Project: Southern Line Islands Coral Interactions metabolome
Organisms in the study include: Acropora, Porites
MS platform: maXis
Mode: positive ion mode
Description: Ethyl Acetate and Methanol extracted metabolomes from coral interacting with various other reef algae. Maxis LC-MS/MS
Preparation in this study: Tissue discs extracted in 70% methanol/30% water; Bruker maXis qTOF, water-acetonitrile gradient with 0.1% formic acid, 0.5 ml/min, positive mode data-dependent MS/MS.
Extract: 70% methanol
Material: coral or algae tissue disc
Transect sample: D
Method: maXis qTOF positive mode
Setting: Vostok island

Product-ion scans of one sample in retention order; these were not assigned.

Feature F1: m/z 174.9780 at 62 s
{"mz": [73.101,83.034,90.987,100.961,104.951,106.990,119.925,120.941,120.961,121.059,122.955,124.922,133.981,134.950,136.162,136.943,138.952,152.954,156.963,157.886,158.971,174.977], "int": [26.49,23.07,37.60,41.02,38.45,31.62,35.03,28.20,36.74,46.14,37.60,32.47,47.85,32.47,35.89,35.03,35.89,37.60,100.00,18.80,35.03,62.40]}

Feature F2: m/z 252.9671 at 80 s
{"mz": [86.092,103.054,146.951,157.157,158.901,164.956,166.969,169.087,172.871,198.921,199.889,199.931,201.872,212.845,216.942,217.934,218.931,219.034,234.951,235.965,236.952,246.872], "int": [43.90,36.60,22.77,42.29,31.71,29.27,27.64,19.51,33.33,55.27,26.03,21.14,33.33,21.14,100.00,35.77,34.16,30.08,81.30,26.03,25.20,24.39]}

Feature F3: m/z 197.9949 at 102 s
{"mz": [105.072,106.992,113.945,116.060,116.936,116.975,122.950,123.029,137.025,138.950,138.982,139.948,155.001,156.963,159.964,174.979,176.975,188.918], "int": [49.10,41.82,42.72,30.00,42.72,17.27,39.09,30.91,31.81,91.80,47.27,32.74,34.55,100.00,33.64,19.09,39.09,20.91]}

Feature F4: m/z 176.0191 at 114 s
{"mz": [70.988,95.901,106.998,115.976,116.938,120.940,120.954,121.955,122.937,122.998,124.977,133.946,136.927,138.950,139.144,139.953,140.959,150.959,156.965,157.969,158.969,162.938], "int": [17.52,23.17,25.98,29.37,22.03,20.90,23.17,24.85,22.03,22.60,29.93,24.85,22.60,100.00,10.74,20.90,23.17,25.42,24.85,18.64,27.12,19.78]}

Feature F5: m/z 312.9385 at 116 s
{"mz": [93.068,117.053,149.062,163.889,183.950,200.949,214.041,216.953,219.090,219.868,245.074,258.895,260.280,269.159,272.868,275.878,276.915,294.927,294.951], "int": [26.20,25.39,19.04,29.37,26.98,31.74,24.60,20.63,25.39,33.33,23.80,100.00,20.63,34.91,36.50,7.93,34.91,27.78,29.37]}

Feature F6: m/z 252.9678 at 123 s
{"mz": [119.133,134.950,157.921,168.924,172.928,175.962,176.961,184.974,194.964,198.928,199.928,200.931,202.897,214.107,216.950,217.948,218.963,230.887,234.946,235.928,235.953], "int": [16.24,37.60,28.20,22.22,47.00,35.89,41.02,33.33,35.03,98.29,37.60,56.40,35.89,36.74,51.27,35.89,41.87,30.76,100.00,22.22,23.07]}

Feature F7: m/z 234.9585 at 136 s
{"mz": [97.954,99.987,130.934,132.950,136.920,140.979,144.905,158.908,158.996,168.924,178.932,184.970,196.948,196.973,198.931,199.932,200.927,206.934,214.950,216.947,223.954,234.956], "int": [34.79,36.52,34.79,33.91,40.87,32.18,28.69,33.91,27.83,33.91,33.91,42.60,27.83,36.52,58.25,33.91,33.03,27.83,33.03,100.00,46.95,35.64]}

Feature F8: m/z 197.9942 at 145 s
{"mz": [106.995,110.006,113.942,116.976,119.083,123.011,123.960,126.036,134.938,138.954,140.962,153.944,156.962,157.961,158.971,159.966,160.906,174.972,175.005,176.981,192.988,195.064], "int": [37.96,28.71,36.11,37.04,39.82,48.14,50.93,38.89,40.75,59.28,35.18,40.75,100.00,29.64,75.93,29.64,27.78,64.79,33.33,36.11,37.96,40.75]}

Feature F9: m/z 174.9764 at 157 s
{"mz": [44.973,70.893,94.903,115.966,120.939,122.949,124.995,130.070,138.953,139.956,140.956,148.943,156.961,157.959,158.034,158.966,168.965,174.973], "int": [32.15,27.39,21.42,33.33,18.46,26.78,17.86,22.02,17.86,28.56,20.84,8.93,100.00,19.64,10.12,18.46,23.22,27.98]}

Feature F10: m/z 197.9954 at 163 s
{"mz": [84.988,85.872,112.007,120.954,123.896,134.936,136.971,137.965,138.950,139.953,148.965,156.964,157.959,158.968,174.968,175.917,175.967,176.975,194.989], "int": [20.59,25.00,24.27,23.54,38.23,65.43,44.85,26.46,97.80,42.65,33.81,100.00,19.12,52.93,66.89,25.73,27.20,25.00,12.50]}

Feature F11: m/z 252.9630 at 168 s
{"mz": [52.938,111.090,115.966,135.082,137.930,148.922,156.970,158.106,175.965,177.921,187.073,188.997,198.921,199.926,207.895,207.944,216.940,217.931,218.919,218.943,234.948,235.947], "int": [24.18,33.98,26.15,26.15,28.76,32.03,23.54,20.91,31.37,31.37,26.15,28.10,100.00,50.34,24.18,24.18,43.14,24.84,22.22,30.05,22.22,30.05]}

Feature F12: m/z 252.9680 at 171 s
{"mz": [138.968,140.070,140.912,145.927,147.125,160.909,167.038,178.929,181.829,182.105,194.912,195.137,198.928,199.926,216.915,216.947,217.925,218.945,230.929,234.948,235.941,236.943], "int": [23.03,18.79,24.24,32.13,31.52,13.94,26.05,19.40,22.42,28.49,30.91,27.27,100.00,26.66,24.85,26.66,17.58,15.76,14.55,79.98,21.22,18.79]}

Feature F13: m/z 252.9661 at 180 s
{"mz": [109.102,116.932,118.123,122.970,134.940,149.055,161.910,161.936,168.919,170.948,176.943,196.930,198.932,199.935,203.950,212.924,216.941,218.931,234.949,235.965,236.929,243.916], "int": [28.64,19.46,25.42,24.33,24.87,23.24,20.54,23.24,23.24,21.62,19.46,30.27,100.00,27.03,19.46,16.76,56.20,45.95,79.44,16.76,16.21,32.42]}

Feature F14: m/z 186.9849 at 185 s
{"mz": [46.958,97.962,98.962,99.964,100.935,104.964,106.961,109.856,116.970,125.969,126.968,128.965,138.947,138.965,139.946,141.071,152.954,154.981,156.967,158.958,166.969,170.963], "int": [10.91,44.56,100.00,28.17,36.35,35.45,42.72,15.45,50.00,36.35,21.81,33.64,34.55,25.46,33.64,27.27,41.82,46.36,44.56,30.91,30.00,37.28]}

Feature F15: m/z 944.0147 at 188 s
{"mz": [336.124,341.322,434.952,648.976,652.642,705.641,721.640,732.362,747.597,757.682,762.450,769.612,771.894,779.077,795.040,804.101,812.623,919.629], "int": [88.60,36.34,13.64,68.14,47.73,52.27,63.60,93.14,47.73,52.27,56.78,43.18,68.14,100.00,72.69,77.23,74.96,34.07]}

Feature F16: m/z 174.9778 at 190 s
{"mz": [92.899,100.951,119.083,120.953,122.949,138.952,139.952,142.987,151.953,156.959,157.961,158.971], "int": [23.02,23.68,19.08,35.52,32.23,92.09,20.40,25.00,29.61,100.00,12.50,78.27]}

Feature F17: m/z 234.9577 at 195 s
{"mz": [49.960,87.939,132.912,134.031,136.922,150.000,160.917,175.899,180.915,184.972,191.939,197.936,198.920,198.928,198.937,200.933,202.093,216.950,232.970], "int": [100.00,78.96,54.39,70.18,52.62,56.16,70.18,71.90,75.43,87.69,75.43,57.87,78.96,75.43,91.22,78.96,42.10,63.17,75.43]}

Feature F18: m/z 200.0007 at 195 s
{"mz": [100.953,103.090,106.992,116.928,120.952,121.061,122.950,134.945,138.952,138.964,140.958,140.979,141.980,148.948,156.965,161.956,163.958,166.961,168.963,174.974,175.973,194.906], "int": [19.38,33.33,31.79,24.04,70.56,29.47,41.87,74.41,29.47,79.05,64.36,40.31,24.04,32.57,91.46,34.89,40.31,18.60,22.49,100.00,34.11,35.67]}

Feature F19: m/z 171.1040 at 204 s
{"mz": [98.035,116.930,118.936,126.970,134.943,152.959,158.961], "int": [44.24,100.00,46.90,30.98,32.74,31.86,31.86]}

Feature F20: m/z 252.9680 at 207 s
{"mz": [87.876,154.981,156.920,173.922,181.955,182.931,192.977,198.930,200.920,211.072,212.921,216.943,217.945,218.946,228.901,234.956,235.929,235.953,236.963], "int": [37.79,35.42,18.90,28.34,37.79,42.53,27.56,100.00,27.56,44.87,29.93,69.29,22.84,33.08,27.56,34.64,10.24,26.78,36.23]}

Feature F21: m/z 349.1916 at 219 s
{"mz": [168.919,186.923,193.044,200.887,217.033,218.896,226.946,228.140,232.982,233.882,236.905,238.953,249.129,254.879,263.140,264.099,265.090,267.119,283.916,291.196,304.965,343.182], "int": [35.70,42.85,57.11,74.98,60.69,62.47,66.05,100.00,85.70,78.56,69.62,60.69,58.90,80.34,16.07,50.00,67.83,78.56,71.41,55.33,66.05,58.90]}

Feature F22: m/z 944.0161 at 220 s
{"mz": [139.071,211.092,284.097,648.960,650.762,670.873,718.269,722.677,736.903,744.883,791.810,814.371,833.274,885.612,906.853,942.438], "int": [19.15,70.20,72.35,65.96,97.88,68.08,100.00,57.45,89.33,19.15,76.59,12.76,57.45,51.06,53.18,57.45]}

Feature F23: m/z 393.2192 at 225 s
{"mz": [54.025,109.102,122.056,134.059,139.927,140.141,149.028,158.908,167.026,224.849,234.976,237.028,250.894,279.131,283.980,299.098,326.208,328.880,333.811,347.008,348.166,353.370], "int": [35.85,77.36,71.70,67.94,64.15,73.57,84.89,58.49,64.15,81.16,83.02,75.50,79.23,50.93,100.00,52.83,77.36,67.94,71.70,66.05,77.36,35.85]}

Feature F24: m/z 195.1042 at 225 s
{"mz": [85.950,97.994,116.906,116.928,120.950,138.895,138.952,154.964,156.870,156.952,169.074,171.062,174.981], "int": [5.08,35.60,33.89,10.17,52.54,36.45,100.00,35.60,21.19,44.07,29.66,39.82,33.89]}

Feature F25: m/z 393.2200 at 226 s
{"mz": [100.073,136.074,149.021,151.094,176.060,221.095,263.834,265.119,269.872,277.915,284.877,290.887,292.829,296.875,327.846,343.849,350.379,354.887,361.297], "int": [75.46,78.93,52.63,68.42,66.69,50.87,43.85,54.39,56.15,63.16,54.39,100.00,56.15,77.19,22.81,63.16,29.82,45.61,75.46]}

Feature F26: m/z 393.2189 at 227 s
{"mz": [130.066,149.022,164.923,178.932,189.137,203.127,204.998,205.126,242.901,261.875,309.167,320.909,333.847,341.866,350.167,356.816,367.257,367.871,371.756,388.217,391.188,393.214], "int": [15.82,50.00,22.45,21.94,19.90,17.35,18.87,17.35,26.54,19.38,23.47,18.87,20.41,29.59,19.38,17.35,17.86,18.87,25.51,16.32,18.87,100.00]}

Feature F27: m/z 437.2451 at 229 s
{"mz": [109.098,116.034,195.159,196.108,217.115,233.164,238.110,243.059,257.140,291.138,293.138,318.837,322.190,325.169,326.258,329.877,360.850,365.070,368.879,385.297,405.976,414.222], "int": [85.44,72.71,87.27,70.95,78.20,63.64,61.81,67.30,65.47,81.86,61.81,78.20,83.68,70.95,65.47,65.47,94.58,69.09,65.47,100.00,70.95,70.95]}

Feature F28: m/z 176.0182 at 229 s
{"mz": [120.950,133.091,134.948,138.951,140.106,140.813,140.945,144.080,154.954,156.952,156.975,159.086,166.956,167.960,168.968], "int": [11.87,35.60,54.25,100.00,33.06,9.32,40.67,45.75,36.45,68.65,26.27,29.66,36.45,24.57,31.35]}

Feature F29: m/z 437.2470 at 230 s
{"mz": [123.117,136.078,167.095,197.983,198.201,235.281,244.921,245.934,254.085,264.202,289.155,292.849,306.140,311.835,318.890,329.017,358.073,363.858,366.311,375.194,402.742,409.843], "int": [72.20,83.31,85.15,61.08,86.99,62.93,70.35,66.67,72.20,83.31,51.84,57.40,92.58,100.00,90.73,62.93,59.24,66.67,64.82,53.69,61.08,74.04]}

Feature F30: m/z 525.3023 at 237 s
{"mz": [159.116,273.875,278.130,279.134,283.219,301.139,329.147,332.357,345.267,345.804,373.311,380.207,401.468,405.855,412.793,412.971,415.263,420.439,424.808,430.885,437.083,445.853], "int": [50.00,51.45,44.30,47.16,57.15,44.30,55.70,57.15,38.56,37.15,58.60,100.00,88.59,70.01,57.15,65.72,45.72,75.74,41.43,54.31,59.99,58.60]}

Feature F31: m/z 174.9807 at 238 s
{"mz": [116.971,120.952,121.952,122.060,135.008,138.950,139.964,140.948,142.075,156.965,157.960,158.976,160.099,166.958,174.977], "int": [30.22,31.79,23.25,37.21,64.36,31.01,34.89,34.11,27.91,100.00,54.25,25.59,31.01,40.31,31.01]}

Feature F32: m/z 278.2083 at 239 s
{"mz": [100.001,113.026,117.933,130.068,135.969,150.964,152.978,157.976,183.904,183.985,186.105,187.103,197.090,198.929,198.950,208.926,213.048,216.953,217.935,234.911,234.949,252.868], "int": [16.47,14.03,28.66,26.22,18.30,26.22,21.34,15.86,19.51,20.73,21.95,20.73,19.51,36.60,22.56,21.95,36.60,22.56,35.99,23.78,100.00,21.34]}

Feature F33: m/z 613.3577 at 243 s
{"mz": [140.141,267.757,282.051,285.128,338.983,344.185,346.863,366.844,397.169,423.816,426.751,439.254,465.227,497.981,519.759,523.878,581.198,593.357,598.800,605.412,611.333,611.722], "int": [83.70,93.94,59.21,61.22,71.46,73.50,65.31,77.56,65.31,75.51,34.70,100.00,65.31,79.61,59.21,57.17,73.50,79.61,12.24,75.51,34.70,53.07]}

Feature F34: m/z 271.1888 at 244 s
{"mz": [131.068,145.010,145.080,154.929,171.101,172.108,177.948,184.115,185.119,196.111,198.127,198.193,200.940,206.966,212.132,223.906,224.150,226.162,227.110,227.161,228.946,234.948], "int": [25.00,27.64,30.27,28.30,27.64,26.98,38.16,71.04,79.59,25.66,100.00,25.66,31.57,25.00,25.00,28.30,29.61,38.82,25.66,33.54,26.98,27.64]}

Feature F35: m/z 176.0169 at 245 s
{"mz": [91.908,92.899,104.951,105.066,106.957,120.954,124.973,134.943,138.952,139.949,140.962,148.951,149.953,157.964,158.056,159.969,160.158,166.958], "int": [30.83,23.33,39.99,33.33,27.49,43.33,32.50,25.83,100.00,28.34,25.00,30.00,39.16,38.33,43.33,32.50,11.66,42.50]}

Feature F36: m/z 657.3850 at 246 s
{"mz": [143.080,205.120,381.158,385.281,394.975,401.939,415.162,418.926,422.265,446.870,466.335,474.975,492.767,504.795,506.796,532.087,535.863,555.079,557.760,576.715,623.230], "int": [87.47,47.89,41.66,39.58,62.47,66.63,50.00,68.73,87.47,56.23,75.00,87.47,58.31,43.73,56.23,70.84,62.47,50.00,100.00,75.00,75.00]}

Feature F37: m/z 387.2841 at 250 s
{"mz": [73.929,120.080,127.035,156.073,196.940,205.132,206.133,236.932,267.868,272.133,272.908,274.828,284.849,301.851,312.131,316.846,320.367,330.079,335.129,343.270,346.904,352.113], "int": [9.36,12.30,12.83,9.09,10.69,100.00,20.06,10.16,10.96,14.71,10.96,9.09,10.69,12.56,9.89,9.09,12.03,9.36,9.36,9.63,12.03,9.89]}

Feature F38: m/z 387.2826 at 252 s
{"mz": [57.078,107.046,109.902,143.888,149.021,166.062,175.000,178.120,193.768,196.128,205.066,205.132,206.134,207.133,223.138,290.941,327.042,328.898,336.916,347.902,352.883,371.832], "int": [4.67,4.21,5.37,4.32,6.31,5.37,4.44,43.70,6.77,7.95,4.91,100.00,12.62,8.88,4.09,5.26,5.26,4.09,4.79,4.44,7.24,4.91]}

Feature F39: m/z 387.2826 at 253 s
{"mz": [90.018,109.065,159.063,171.041,178.120,179.124,195.086,205.083,205.131,206.130,210.939,212.041,223.139,228.113,271.315,300.897,322.161,326.192,327.877,328.887,370.114,371.897], "int": [5.94,3.89,4.77,4.58,28.44,5.06,4.38,4.28,100.00,10.32,3.80,4.48,4.48,6.23,4.28,4.48,4.19,4.28,5.94,3.89,4.48,4.38]}

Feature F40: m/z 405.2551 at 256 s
{"mz": [120.032,141.994,149.024,192.013,194.901,195.034,217.124,220.941,250.872,251.115,260.023,274.884,279.051,303.839,319.897,327.885,340.840,345.852,346.193,367.146,367.173,387.174], "int": [84.22,61.42,75.46,70.18,61.42,59.63,73.67,80.69,66.65,57.89,68.44,100.00,59.63,64.91,73.67,87.71,70.18,52.61,56.15,57.89,91.24,56.15]}

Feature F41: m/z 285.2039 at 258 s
{"mz": [76.954,133.010,145.089,162.915,171.065,183.103,184.112,185.120,186.117,197.121,198.130,207.883,212.142,213.163,224.135,224.890,225.153,227.116,227.933,228.158,240.176,262.929], "int": [20.53,23.22,23.66,21.42,20.98,20.09,55.37,100.00,20.53,31.69,33.03,25.44,31.69,24.11,23.22,19.64,20.98,27.69,18.30,17.86,76.81,22.33]}

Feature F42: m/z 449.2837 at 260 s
{"mz": [101.935,141.099,144.979,172.113,192.068,223.144,225.009,227.179,230.926,278.240,288.836,290.893,295.193,299.249,306.892,314.936,325.909,340.039,354.875,366.909,391.230,447.283], "int": [56.92,89.66,34.49,72.43,51.75,55.17,43.12,82.74,62.09,77.57,72.43,60.34,58.63,15.52,77.57,65.51,63.80,100.00,41.37,75.89,58.63,50.00]}

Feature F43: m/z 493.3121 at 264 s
{"mz": [125.100,221.068,264.131,309.307,332.859,339.130,342.894,345.401,357.903,366.929,368.058,386.004,400.847,401.876,411.832,418.401,434.948,457.259,472.255,487.207,490.303,491.291], "int": [86.30,56.88,96.12,54.91,56.88,47.06,100.00,45.12,70.59,68.65,49.03,100.00,70.59,52.94,90.24,62.77,82.35,51.00,82.35,70.59,45.12,90.24]}

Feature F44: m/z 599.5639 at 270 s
{"mz": [131.112,203.110,275.082,321.037,368.864,369.950,384.039,405.847,431.071,448.858,458.818,460.413,470.103,475.877,487.439,488.407,488.917,489.304,489.798,495.377,501.174,531.197], "int": [71.86,54.67,67.19,53.10,51.57,67.19,56.24,100.00,73.40,46.86,70.29,62.48,51.57,79.67,51.57,53.10,46.86,50.00,53.10,60.91,57.81,50.00]}

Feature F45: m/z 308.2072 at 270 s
{"mz": [142.997,151.110,158.951,174.074,194.914,196.962,206.047,208.110,210.125,211.133,211.804,214.116,215.884,221.927,234.954,237.901,238.153,239.180,250.868,254.909,276.897,296.885], "int": [19.02,16.10,23.41,20.48,20.48,15.61,18.05,20.00,100.00,20.48,11.22,18.54,20.00,17.08,20.00,25.37,14.15,15.61,29.27,22.44,20.00,21.95]}

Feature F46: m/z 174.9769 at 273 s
{"mz": [111.007,116.928,116.976,118.931,125.073,136.981,138.951,146.057,156.972,157.960,165.023], "int": [70.01,28.34,81.66,53.34,10.00,63.32,100.00,79.99,63.32,75.02,63.32]}

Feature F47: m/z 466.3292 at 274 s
{"mz": [131.088,145.099,158.081,159.115,161.136,171.113,198.137,201.162,215.143,227.142,227.180,241.198,243.169,293.223,300.280,319.242,320.237,337.251,338.254,412.291,439.843,463.289], "int": [28.22,39.11,33.18,30.20,35.16,43.55,29.20,30.20,39.60,63.38,32.67,41.09,36.13,36.65,29.20,79.20,30.69,100.00,36.13,76.22,29.71,31.18]}

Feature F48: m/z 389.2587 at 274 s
{"mz": [149.024,184.112,195.065,212.918,222.951,245.092,251.168,270.846,270.902,277.156,296.159,304.923,312.863,323.020,335.030,339.900,348.277,348.868,352.992,354.178,374.909,387.284], "int": [50.74,46.38,66.65,68.12,59.40,52.18,72.48,65.23,69.59,68.12,59.40,46.38,56.51,60.87,53.62,100.00,75.37,44.93,49.29,44.93,56.51,47.82]}

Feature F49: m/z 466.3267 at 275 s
{"mz": [103.906,133.106,158.086,170.118,201.161,209.131,213.164,214.168,215.179,223.957,227.173,228.144,229.156,256.189,277.195,310.273,337.250,338.261,383.042,412.285,414.285,433.343], "int": [30.08,38.06,45.58,23.45,36.72,24.34,33.62,30.08,24.78,22.57,30.08,28.32,34.52,24.34,23.01,22.57,100.00,38.50,22.57,50.88,26.10,24.34]}

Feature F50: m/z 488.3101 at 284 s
{"mz": [167.084,237.057,265.115,287.755,298.254,310.974,314.842,346.040,350.866,359.331,386.899,398.352,406.416,410.843,413.267,413.335,435.333,448.858,452.258,454.272,461.439,470.289], "int": [62.08,72.41,65.52,93.11,100.00,70.71,82.74,68.96,65.52,70.71,67.22,93.11,65.52,63.77,75.85,77.59,72.41,63.77,70.71,65.52,100.00,63.77]}

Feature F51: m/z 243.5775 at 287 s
{"mz": [91.054,113.058,122.106,126.130,127.905,140.146,149.031,151.013,151.081,153.952,156.021,159.091,161.131,195.902,196.136,198.995,200.943,212.912,214.040,226.178,227.020,227.059], "int": [33.33,42.60,56.49,69.43,20.37,100.00,50.93,39.82,29.64,50.00,45.36,32.40,37.96,35.18,31.47,40.75,28.71,48.14,39.82,43.53,10.19,23.14]}

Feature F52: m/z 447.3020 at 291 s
{"mz": [147.098,171.125,185.129,201.169,226.116,247.172,255.209,268.898,277.103,281.193,317.928,318.930,363.179,371.879,376.001,382.859,383.097,409.070,409.835,413.295,426.883,430.233], "int": [72.69,72.69,70.88,81.81,90.84,69.08,70.88,85.46,74.54,74.54,89.08,83.61,83.61,100.00,72.69,96.31,94.54,85.46,79.96,79.96,92.69,76.35]}

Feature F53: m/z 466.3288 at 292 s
{"mz": [145.103,147.117,158.080,159.115,161.132,186.104,201.162,209.130,210.136,212.127,213.164,223.141,227.144,228.143,241.190,255.174,295.239,319.245,337.251,338.257,412.283,413.286], "int": [27.64,16.10,25.44,15.91,20.87,18.69,23.06,47.12,14.90,16.50,31.81,15.50,34.40,16.89,15.50,34.59,23.66,66.02,100.00,29.81,60.06,40.75]}

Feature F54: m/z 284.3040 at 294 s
{"mz": [55.051,101.951,108.080,123.086,135.054,136.062,138.073,150.091,159.003,171.106,184.115,186.129,188.038,202.908,212.157,212.210,218.130,221.939,224.144,228.134,231.950,264.131], "int": [100.00,77.54,63.28,69.38,71.44,87.74,59.18,89.79,65.28,65.28,83.69,59.18,71.44,95.90,69.38,83.69,75.49,81.64,79.59,95.90,69.38,85.69]}

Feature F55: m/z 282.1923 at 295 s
{"mz": [54.992,116.070,121.096,135.084,136.090,143.083,162.922,171.101,173.958,184.112,185.114,187.146,193.107,195.084,209.148,211.124,213.156,223.930,230.941,234.055,253.064,270.909], "int": [11.08,11.33,11.33,12.77,12.29,10.60,10.60,12.29,11.08,100.00,24.34,11.08,10.60,10.60,11.08,10.85,13.73,11.08,11.57,11.80,11.33,13.01]}

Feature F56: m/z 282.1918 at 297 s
{"mz": [128.990,133.105,144.934,147.040,156.078,164.951,172.118,174.897,184.112,185.117,186.116,210.125,212.142,213.912,231.941,233.906,237.113,237.156,238.906,257.060,269.917,272.885], "int": [17.11,27.47,16.66,16.21,18.47,19.37,20.28,15.32,100.00,18.92,18.02,18.92,15.32,22.97,23.88,14.42,19.82,19.37,17.57,15.32,19.37,17.57]}

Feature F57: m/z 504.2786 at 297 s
{"mz": [111.113,148.017,262.178,299.194,299.900,304.863,338.072,346.878,357.934,362.027,362.095,365.295,365.862,389.225,391.289,399.116,404.826,409.734,427.986,444.887,455.130,486.241], "int": [56.92,50.00,68.97,58.64,86.21,81.03,70.70,82.76,100.00,72.43,91.40,67.24,65.51,75.89,55.19,60.37,51.73,56.92,79.30,72.43,68.97,58.64]}

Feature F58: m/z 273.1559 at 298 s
{"mz": [96.092,113.987,142.068,185.107,190.082,191.041,209.131,213.107,213.139,217.097,217.948,220.935,223.150,224.848,226.924,235.125,252.960,253.140], "int": [56.98,87.21,52.34,62.79,50.00,65.14,47.68,48.83,100.00,58.15,56.98,48.83,56.98,48.83,58.15,53.47,47.68,51.17]}

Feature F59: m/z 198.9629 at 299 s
{"mz": [106.072,116.975,117.935,120.951,121.959,122.947,124.924,124.942,128.983,130.889,134.945,138.962,139.948,140.960,156.965,157.964,158.971,159.976,161.033,174.969,176.978,178.998], "int": [29.44,26.39,13.50,49.07,13.50,20.86,21.47,24.54,22.71,25.15,7.98,23.93,22.71,27.61,100.00,29.44,25.15,36.82,30.66,23.32,14.72,21.47]}

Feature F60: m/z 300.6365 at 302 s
{"mz": [66.880,110.069,127.114,129.012,142.021,142.085,151.152,156.016,184.074,191.115,212.918,213.098,213.177,221.904,222.040,228.107,234.900,235.126,240.166,244.128,278.931,282.212], "int": [35.13,38.75,36.94,37.84,46.85,39.65,36.94,36.94,44.14,40.55,44.14,47.75,36.04,48.66,47.75,40.55,37.84,100.00,38.75,48.66,40.55,47.75]}

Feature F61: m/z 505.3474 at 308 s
{"mz": [133.065,158.114,159.056,220.831,223.085,257.175,283.095,320.841,325.251,345.360,346.996,361.251,394.034,397.832,400.050,409.198,446.833,467.126,468.228,486.250,503.231,503.418], "int": [64.33,53.45,44.55,39.59,35.64,37.62,38.62,37.62,38.62,50.47,44.55,39.59,53.45,48.50,36.62,40.60,45.55,36.62,37.62,100.00,43.55,39.59]}

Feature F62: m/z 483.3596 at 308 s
{"mz": [60.004,105.076,109.102,158.069,161.055,161.134,184.034,214.160,229.163,240.191,302.885,319.243,337.248,355.253,371.767,381.019,386.399,395.881,412.282,413.282,413.288,451.756], "int": [31.30,28.83,30.05,27.00,26.39,28.83,25.76,28.22,27.00,26.39,28.83,37.43,55.22,31.91,26.39,27.00,30.66,27.61,100.00,28.22,42.33,31.91]}

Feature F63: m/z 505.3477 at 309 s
{"mz": [164.075,235.064,247.116,249.003,252.169,270.140,280.099,281.163,289.236,317.215,337.048,337.234,347.153,371.154,373.019,401.042,404.870,411.985,423.006,433.940,443.260,486.256], "int": [49.38,55.44,57.80,69.86,46.99,55.44,51.80,49.38,54.20,51.80,46.99,51.80,49.38,59.04,61.46,62.65,48.20,54.20,68.68,50.59,60.23,100.00]}
